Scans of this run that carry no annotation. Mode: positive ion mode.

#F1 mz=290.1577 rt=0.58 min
82.067; 6
83.049; 5
84.084; 6
85.031; 25
86.101; 6
101.059; 7
102.064; 6
111.135; 6
127.039; 6
128.070; 9
128.109; 5
129.054; 11
137.000; 5
144.096; 18
173.128; 7
194.924; 7
199.067; 7
201.135; 7
208.945; 5
213.072; 9
231.059; 8
232.909; 7
239.077; 8
247.915; 6
249.181; 6
251.930; 8
264.924; 5
290.156; 100

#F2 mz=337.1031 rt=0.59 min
97.030; 9
113.125; 7
124.040; 6
140.054; 7
150.061; 6
155.080; 6
163.969; 11
175.874; 6
187.066; 6
200.039; 7
211.111; 10
216.063; 7
216.089; 7
217.989; 7
225.024; 7
230.024; 10
233.044; 11
238.008; 6
248.120; 7
263.100; 8
277.081; 8
282.144; 6
313.215; 7
316.018; 7
329.103; 7
333.001; 9
335.147; 6
337.101; 100

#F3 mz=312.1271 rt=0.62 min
91.039; 5
118.086; 3
132.006; 5
134.044; 3
136.076; 4
149.003; 4
153.043; 3
165.037; 5
179.070; 4
180.086; 100
181.086; 11
182.079; 6
189.007; 5
190.913; 3
194.036; 5
208.017; 4
212.146; 3
213.125; 8
214.119; 3
216.899; 4
219.968; 8
248.105; 4
256.097; 3
268.925; 4
289.074; 4
292.118; 6
293.111; 10
293.140; 3

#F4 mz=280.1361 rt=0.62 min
83.084; 6
84.048; 3
97.104; 5
109.068; 5
116.055; 11
116.073; 23
119.050; 9
120.081; 31
130.045; 4
132.063; 9
133.031; 12
136.076; 100
137.075; 5
138.074; 3
143.001; 4
147.077; 5
149.054; 3
150.057; 16
152.063; 4
162.088; 6
168.064; 4
214.091; 6
214.963; 4
216.914; 3
217.073; 12
220.096; 5
241.949; 7
262.902; 4

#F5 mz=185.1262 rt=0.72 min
89.045; 7
98.059; 9
100.074; 6
103.939; 6
113.966; 17
117.979; 8
120.984; 8
125.107; 17
125.981; 7
126.091; 99
127.042; 7
127.095; 20
128.105; 11
138.982; 7
142.064; 8
143.118; 42
143.951; 8
144.000; 8
145.135; 7
146.958; 6
148.040; 9
156.065; 8
157.983; 12
162.999; 8
163.942; 11
164.991; 8
169.111; 7
185.126; 100

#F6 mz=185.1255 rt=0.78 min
97.971; 3
99.967; 2
100.079; 2
125.107; 14
126.053; 4
126.090; 100
127.096; 5
128.133; 3
131.976; 6
141.957; 5
142.963; 3
143.092; 3
143.114; 10
145.052; 3
145.131; 3
162.006; 3
172.998; 4
181.011; 3
185.127; 87

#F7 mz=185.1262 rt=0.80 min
86.099; 5
118.922; 5
125.105; 9
126.092; 100
131.977; 5
142.958; 6
143.117; 15
145.130; 5
160.970; 5
162.934; 4
178.118; 8
178.968; 5
179.966; 6
180.013; 7
185.126; 87

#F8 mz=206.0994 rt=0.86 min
115.055; 2
118.065; 10
130.066; 4
132.079; 7
132.103; 4
133.081; 2
143.069; 3
144.077; 14
146.059; 32
147.063; 8
159.093; 7
160.076; 3
160.095; 3
170.056; 9
171.048; 2
182.991; 3
183.016; 2
184.965; 2
188.069; 100
189.073; 9
199.064; 2

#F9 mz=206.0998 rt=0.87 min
118.064; 12
130.067; 2
132.079; 10
142.064; 6
143.072; 2
144.078; 8
146.059; 33
147.062; 5
159.089; 11
170.061; 3
188.069; 100
189.072; 17
190.078; 2

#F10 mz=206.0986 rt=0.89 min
118.065; 12
132.082; 3
143.071; 4
144.080; 7
146.059; 42
147.061; 3
159.090; 8
170.059; 5
188.069; 100
189.073; 13

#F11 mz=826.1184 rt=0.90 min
146.059; 8
188.068; 52
189.077; 6
203.052; 5
204.056; 5
205.098; 37
206.098; 6
274.930; 7
331.956; 6
370.913; 5
384.093; 5
393.967; 11
410.899; 6
475.128; 5
524.095; 7
539.998; 11
580.431; 6
596.944; 5
622.025; 100
622.880; 5
622.983; 7
623.036; 14
624.294; 8
637.009; 5
718.901; 6
727.014; 6
735.430; 7
747.062; 7

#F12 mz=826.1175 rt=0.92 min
126.066; 4
146.058; 6
188.069; 22
189.074; 3
192.027; 5
203.052; 4
205.057; 3
205.096; 16
245.939; 3
246.918; 5
281.029; 3
289.949; 9
331.923; 3
332.942; 4
396.922; 3
415.966; 4
539.933; 3
540.009; 6
558.036; 4
572.748; 4
621.958; 6
622.034; 100
622.953; 3
623.032; 14
624.033; 3
643.014; 3
674.548; 3
786.218; 3

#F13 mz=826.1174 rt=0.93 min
146.059; 11
185.965; 5
188.072; 27
204.006; 4
205.095; 38
207.095; 4
208.062; 4
269.936; 6
289.954; 4
291.939; 5
328.008; 5
329.951; 4
345.210; 5
370.944; 4
374.871; 4
393.967; 5
413.972; 4
428.487; 4
477.961; 4
531.478; 4
537.580; 4
539.964; 4
540.006; 9
621.946; 6
622.031; 100
623.037; 15
624.038; 4
650.897; 4

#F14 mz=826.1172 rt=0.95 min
132.080; 6
146.059; 4
159.097; 3
188.067; 19
189.072; 5
203.048; 4
205.096; 41
206.097; 3
278.040; 3
289.944; 3
290.921; 4
347.016; 3
348.422; 3
353.096; 3
393.972; 5
455.985; 5
477.998; 4
505.553; 3
518.118; 3
539.997; 3
558.016; 4
614.559; 3
621.768; 3
621.909; 3
621.969; 11
622.029; 100
623.027; 10
697.075; 3

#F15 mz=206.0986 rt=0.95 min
117.057; 2
118.066; 11
130.066; 2
132.080; 8
142.064; 4
143.072; 5
144.080; 15
146.060; 43
147.061; 3
159.091; 9
170.058; 6
188.069; 100
189.072; 13

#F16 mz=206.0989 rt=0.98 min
117.060; 2
118.065; 11
132.079; 4
142.065; 2
143.072; 5
144.080; 9
146.060; 39
147.063; 3
159.090; 7
170.059; 5
188.069; 100
189.072; 9

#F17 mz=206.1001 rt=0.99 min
118.065; 9
132.080; 4
142.065; 3
143.073; 3
144.080; 7
146.059; 24
159.091; 5
170.060; 3
188.069; 100
189.073; 16

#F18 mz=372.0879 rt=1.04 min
109.103; 4
118.059; 3
119.085; 3
121.028; 100
122.031; 5
123.033; 3
131.032; 5
173.011; 3
185.045; 3
196.060; 88
197.063; 12
198.061; 3
219.017; 4
233.997; 4
242.041; 3
254.037; 5
272.991; 3
277.192; 3
310.039; 3
313.220; 4
326.997; 3
330.003; 3
347.207; 3
348.752; 4
349.175; 3
350.015; 4
355.069; 3
360.010; 3

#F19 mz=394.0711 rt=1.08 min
123.993; 5
132.042; 6
149.021; 5
166.106; 9
174.098; 7
187.130; 7
217.009; 7
218.002; 7
218.040; 100
218.764; 6
219.053; 6
228.962; 6
277.003; 13
281.004; 6
287.034; 7
287.063; 7
288.117; 7
294.065; 10
298.043; 8
299.671; 10
310.055; 9
313.995; 6
326.865; 7
333.928; 9
336.181; 6
351.860; 6
363.957; 6
384.941; 10

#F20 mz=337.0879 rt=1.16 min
140.914; 56
163.018; 77
181.030; 51
201.003; 46
210.852; 72
233.932; 72
249.037; 59
253.105; 62
263.106; 49
266.931; 44
278.982; 67
285.875; 69
286.972; 87
302.080; 49
305.998; 67
313.202; 100
331.227; 46
335.237; 46

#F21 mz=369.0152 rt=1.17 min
93.061; 9
95.090; 8
110.067; 9
121.028; 64
131.032; 11
133.104; 8
144.080; 10
147.105; 8
158.999; 8
159.021; 10
177.038; 7
196.060; 100
202.853; 8
209.939; 9
228.947; 8
241.030; 9
248.964; 8
261.036; 12
279.139; 11
287.026; 9
288.038; 8
324.934; 11
326.388; 12
331.212; 7
332.946; 9
357.234; 8
357.734; 8
360.268; 8

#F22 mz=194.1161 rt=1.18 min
84.963; 16
91.961; 10
98.978; 9
121.031; 20
127.932; 7
134.032; 4
148.987; 6
149.016; 10
160.018; 8
163.996; 10
167.022; 9
170.980; 7
185.019; 8
194.115; 100

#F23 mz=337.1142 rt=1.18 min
132.075; 60
140.987; 55
176.104; 65
182.998; 58
220.896; 70
227.083; 40
233.013; 53
283.805; 70
297.322; 50
300.106; 53
306.127; 47
313.065; 58
319.152; 55
325.961; 58
327.050; 100
331.208; 45
335.175; 47

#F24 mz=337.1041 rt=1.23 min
105.034; 72
124.003; 84
160.816; 72
178.955; 91
187.979; 100
195.041; 56
208.026; 69
224.937; 88
229.091; 81
231.007; 50
268.955; 94
270.050; 75
270.921; 69
271.103; 75
272.149; 69
281.024; 63
289.997; 91
294.896; 78
305.761; 75
312.715; 81
320.200; 72
320.950; 69
331.200; 63
335.057; 72

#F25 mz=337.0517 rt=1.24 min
127.032; 37
129.105; 27
130.999; 35
161.024; 39
177.096; 21
185.009; 30
186.010; 23
188.067; 38
190.954; 27
191.118; 41
199.018; 43
209.007; 21
212.020; 27
230.971; 25
234.180; 30
241.765; 50
247.110; 30
249.020; 33
266.081; 21
268.949; 24
270.024; 22
270.892; 22
294.901; 24
297.153; 54
317.095; 24
331.210; 36
335.231; 25
337.052; 100

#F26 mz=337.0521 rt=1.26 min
159.080; 14
161.021; 19
164.072; 11
172.095; 12
199.018; 58
220.042; 9
233.014; 13
235.045; 10
249.037; 11
271.977; 11
293.176; 15
295.024; 16
301.359; 14
310.889; 9
310.980; 10
313.206; 12
318.162; 13
330.209; 17
331.217; 13
335.143; 11
335.179; 10
337.053; 100

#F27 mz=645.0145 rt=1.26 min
111.977; 65
236.936; 58
237.015; 68
245.079; 58
276.972; 90
318.154; 53
324.955; 45
345.951; 65
371.027; 55
371.433; 48
382.430; 65
386.003; 40
395.762; 50
403.363; 100
406.964; 48
436.036; 58
445.772; 53
470.819; 58
492.387; 68
494.085; 90
495.930; 42
503.021; 48
506.841; 60
529.864; 73
537.876; 48
550.875; 75
568.824; 45

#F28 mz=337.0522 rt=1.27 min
111.116; 12
161.017; 35
164.070; 14
181.012; 25
195.019; 12
199.018; 18
203.000; 13
208.005; 9
214.979; 9
217.034; 11
218.926; 10
228.012; 10
232.959; 9
235.056; 8
235.167; 12
239.237; 7
257.014; 11
259.049; 12
265.067; 11
266.030; 11
267.970; 7
275.918; 8
290.039; 7
311.988; 12
317.116; 7
333.000; 8
335.196; 7
337.052; 100

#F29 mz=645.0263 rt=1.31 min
75.047; 82
138.056; 56
186.075; 51
189.080; 67
243.010; 72
252.055; 74
270.967; 51
302.894; 46
308.986; 69
346.019; 56
360.103; 100
360.381; 67
368.922; 46
368.990; 77
394.029; 46
404.155; 62
448.428; 74
461.983; 62
468.284; 59
470.028; 85
487.899; 69
497.068; 51
501.760; 72
531.385; 44
565.815; 67
586.942; 56
597.062; 67
601.110; 49

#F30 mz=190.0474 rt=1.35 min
116.048; 5
118.046; 8
121.964; 7
125.078; 6
125.963; 4
136.945; 8
139.981; 4
143.984; 7
146.062; 12
162.053; 30
167.974; 17
178.040; 7
183.952; 4
190.048; 100

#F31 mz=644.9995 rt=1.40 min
192.891; 24
199.971; 34
226.975; 100
284.947; 23
287.107; 21
301.117; 23
302.944; 26
320.091; 22
337.036; 30
337.205; 26
348.154; 29
365.011; 24
404.829; 27
425.039; 30
470.945; 26
473.993; 21
483.212; 19
489.257; 20
497.225; 26
510.666; 38
516.318; 28
523.887; 22
550.561; 35
581.435; 21
621.975; 29
625.154; 39
643.265; 22
643.393; 22

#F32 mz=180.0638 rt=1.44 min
105.033; 100
106.030; 8
106.051; 8
111.966; 8
112.956; 7
135.081; 8
150.058; 7
157.972; 6
162.053; 9
170.967; 10
180.066; 21

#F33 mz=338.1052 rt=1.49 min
133.050; 7
154.008; 7
161.018; 16
163.061; 12
168.931; 7
195.002; 7
219.021; 9
227.027; 10
246.060; 10
252.984; 7
271.093; 12
278.088; 12
291.030; 13
293.912; 13
295.011; 11
320.157; 8
331.188; 8
334.015; 9
334.185; 9
335.210; 14
336.259; 7
338.104; 100

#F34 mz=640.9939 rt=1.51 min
244.044; 44
246.924; 54
255.992; 71
272.943; 51
309.980; 41
337.198; 56
352.006; 41
413.333; 44
422.075; 61
435.962; 54
465.704; 100
471.988; 44
477.851; 41
497.589; 88
498.820; 56
515.082; 85
517.681; 73
520.070; 51
533.041; 54
537.919; 44
537.965; 68
538.034; 78
574.967; 80
581.066; 59
598.813; 44
603.024; 71
613.213; 49
622.033; 49

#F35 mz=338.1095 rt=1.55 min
161.020; 59
164.927; 31
179.023; 29
258.912; 69
262.041; 35
274.027; 31
275.978; 38
283.021; 35
307.136; 48
307.946; 28
308.069; 35
313.095; 33
313.212; 43
319.197; 31
331.223; 100
336.010; 31
336.099; 45
336.181; 33

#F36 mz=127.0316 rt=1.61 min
84.961; 100
98.988; 14
102.972; 49
120.979; 34

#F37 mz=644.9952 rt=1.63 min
75.046; 50
138.050; 50
175.980; 48
216.926; 46
256.054; 65
275.089; 46
296.942; 46
297.720; 46
317.933; 76
321.390; 41
397.417; 50
412.079; 43
420.494; 67
424.188; 54
448.455; 48
456.953; 76
463.922; 72
465.509; 70
478.455; 50
496.697; 57
505.479; 57
521.999; 46
538.860; 48
545.936; 48
551.609; 63
591.588; 100
610.637; 52
622.024; 61

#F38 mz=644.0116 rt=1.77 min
120.064; 10
195.052; 8
299.015; 7
300.909; 8
332.921; 8
341.068; 6
413.396; 6
431.453; 10
453.046; 9
466.719; 12
467.931; 9
494.145; 7
505.527; 9
507.393; 8
511.482; 7
514.731; 10
526.991; 10
551.035; 7
552.081; 7
563.016; 8
563.084; 7
563.981; 12
564.430; 6
604.075; 10
622.035; 18
624.077; 6
633.659; 8
644.012; 100

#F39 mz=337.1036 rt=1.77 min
118.998; 8
120.088; 9
132.924; 6
147.070; 5
195.068; 5
197.013; 7
204.048; 6
210.891; 6
213.020; 7
214.062; 5
231.057; 5
233.096; 6
238.126; 6
239.058; 9
256.879; 6
272.806; 8
275.067; 9
276.974; 8
277.149; 7
290.077; 11
291.191; 7
302.889; 7
313.202; 11
331.211; 6
332.870; 4
335.103; 5
337.101; 100

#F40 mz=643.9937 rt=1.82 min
106.062; 64
126.049; 72
144.068; 100
168.060; 72
247.925; 67
269.887; 100
274.094; 89
295.175; 61
361.077; 58
367.200; 78
374.429; 67
407.431; 83
409.056; 58
422.207; 69
435.444; 72
443.022; 61
459.348; 67
460.789; 75
468.985; 97
494.675; 64
497.973; 61
502.008; 92
551.319; 75
558.270; 75
565.152; 81
598.254; 61
600.063; 72
641.090; 83

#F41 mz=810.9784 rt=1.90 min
111.046; 9
118.965; 10
138.054; 27
168.071; 10
170.081; 72
188.091; 100
189.072; 17
204.085; 18
362.112; 11
391.178; 13
413.492; 15
421.146; 28
423.173; 12
441.870; 11
446.876; 12
463.210; 12
499.074; 10
515.887; 12
566.216; 13
608.226; 55
617.331; 10
617.534; 9
619.612; 11
622.009; 10
627.749; 11
639.049; 11
656.262; 10
736.749; 12

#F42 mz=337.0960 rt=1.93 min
109.102; 49
120.081; 39
163.996; 59
165.010; 30
173.013; 39
176.940; 57
181.012; 36
208.975; 33
217.145; 49
241.104; 43
253.000; 43
255.073; 46
259.074; 57
265.069; 39
267.829; 38
268.922; 38
271.062; 26
278.097; 36
292.958; 36
293.900; 31
296.884; 39
319.178; 26
321.237; 33
327.041; 46
331.220; 100
335.163; 39

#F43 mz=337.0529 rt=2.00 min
83.089; 26
84.044; 26
98.034; 25
113.109; 28
116.066; 35
121.025; 34
157.066; 24
173.035; 35
191.167; 25
199.016; 47
211.999; 25
212.047; 24
214.991; 26
221.143; 25
253.109; 30
258.966; 26
259.040; 25
278.130; 27
295.131; 34
312.984; 32
315.065; 25
319.782; 35
322.764; 37
323.400; 27
323.907; 46
326.186; 27
329.172; 28
337.055; 100

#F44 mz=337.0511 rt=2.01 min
120.080; 32
136.090; 45
137.076; 36
149.009; 24
159.033; 42
161.020; 44
171.107; 25
176.034; 25
189.034; 27
200.027; 25
207.170; 29
212.960; 45
214.950; 22
214.974; 26
217.004; 27
217.032; 25
218.989; 26
222.034; 24
247.020; 32
249.119; 24
256.001; 36
292.125; 26
300.971; 24
312.173; 22
313.929; 38
331.211; 61
333.008; 26
337.047; 100

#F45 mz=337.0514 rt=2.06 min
87.094; 35
121.032; 44
136.932; 48
136.982; 44
142.997; 50
161.018; 72
162.030; 57
199.020; 100
201.028; 37
208.994; 43
209.048; 35
210.966; 44
217.032; 52
218.963; 41
221.104; 57
253.024; 35
254.962; 48
256.145; 41
273.018; 41
273.036; 46
277.026; 37
281.231; 50
288.036; 56
297.128; 67
301.949; 46
319.042; 37
319.183; 54
337.049; 93

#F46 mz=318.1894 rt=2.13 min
85.032; 16
93.071; 1
139.077; 3
149.052; 1
157.084; 9
175.096; 6
193.992; 1
197.022; 1
201.966; 2
202.987; 1
206.936; 2
209.142; 1
213.090; 1
213.108; 3
221.098; 2
225.119; 1
241.105; 5
242.047; 1
254.143; 1
259.118; 7
260.117; 2
274.951; 1
288.040; 2
295.973; 2
299.961; 1
300.088; 1
316.138; 1
318.188; 100

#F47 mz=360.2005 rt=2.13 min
85.031; 8
117.072; 7
121.061; 8
129.110; 13
135.079; 7
139.073; 58
153.130; 7
157.085; 15
169.015; 11
179.886; 10
182.077; 10
240.116; 11
243.115; 10
249.960; 8
283.122; 9
295.035; 9
296.974; 8
297.114; 8
318.692; 11
320.947; 8
321.034; 11
324.949; 11
328.990; 8
337.824; 8
352.186; 9
356.905; 8
357.883; 9
360.200; 100

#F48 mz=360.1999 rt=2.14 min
79.056; 6
85.031; 10
104.053; 7
139.071; 15
146.061; 7
151.105; 5
157.086; 8
163.057; 6
179.994; 5
181.064; 6
187.103; 5
213.124; 5
223.037; 7
232.930; 6
239.089; 17
279.209; 5
288.006; 6
289.939; 6
307.107; 5
328.817; 6
334.937; 5
335.207; 7
338.908; 7
341.420; 7
347.876; 6
356.125; 5
358.435; 6
360.203; 100

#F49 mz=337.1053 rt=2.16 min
86.100; 8
120.083; 4
121.097; 4
140.107; 6
154.000; 5
170.094; 7
177.023; 5
196.891; 3
206.121; 11
242.989; 4
254.121; 6
271.904; 5
272.881; 5
277.221; 6
286.007; 6
299.060; 5
313.202; 8
313.903; 5
337.102; 100

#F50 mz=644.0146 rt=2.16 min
120.084; 7
138.058; 7
171.111; 8
187.112; 6
237.015; 7
276.933; 6
319.141; 6
322.043; 6
348.054; 5
361.044; 5
385.085; 8
390.932; 6
401.025; 5
442.477; 10
451.945; 8
495.903; 7
506.540; 6
528.703; 6
530.075; 6
533.627; 7
536.222; 6
548.444; 6
549.959; 6
558.070; 6
562.352; 6
626.372; 6
634.270; 7
644.009; 100

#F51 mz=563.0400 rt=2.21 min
156.010; 3
271.027; 5
292.945; 3
293.012; 100
294.013; 17
295.012; 8
301.025; 3
311.023; 12
316.995; 2
334.036; 4
363.005; 3
376.987; 3
383.016; 4
477.567; 2
502.152; 2

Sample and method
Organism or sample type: Homo sapiens
MS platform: impact
Study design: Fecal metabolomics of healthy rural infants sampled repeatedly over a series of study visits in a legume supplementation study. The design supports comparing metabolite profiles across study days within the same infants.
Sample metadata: extract: ethanol-water (9:1); clinical group: healthy; material: feces; method: C18 reverse phase, ESI positive, Maxis Impact HD; time: day 2
Title: Malawi Legume Study
Tags: Stool, metabolomics
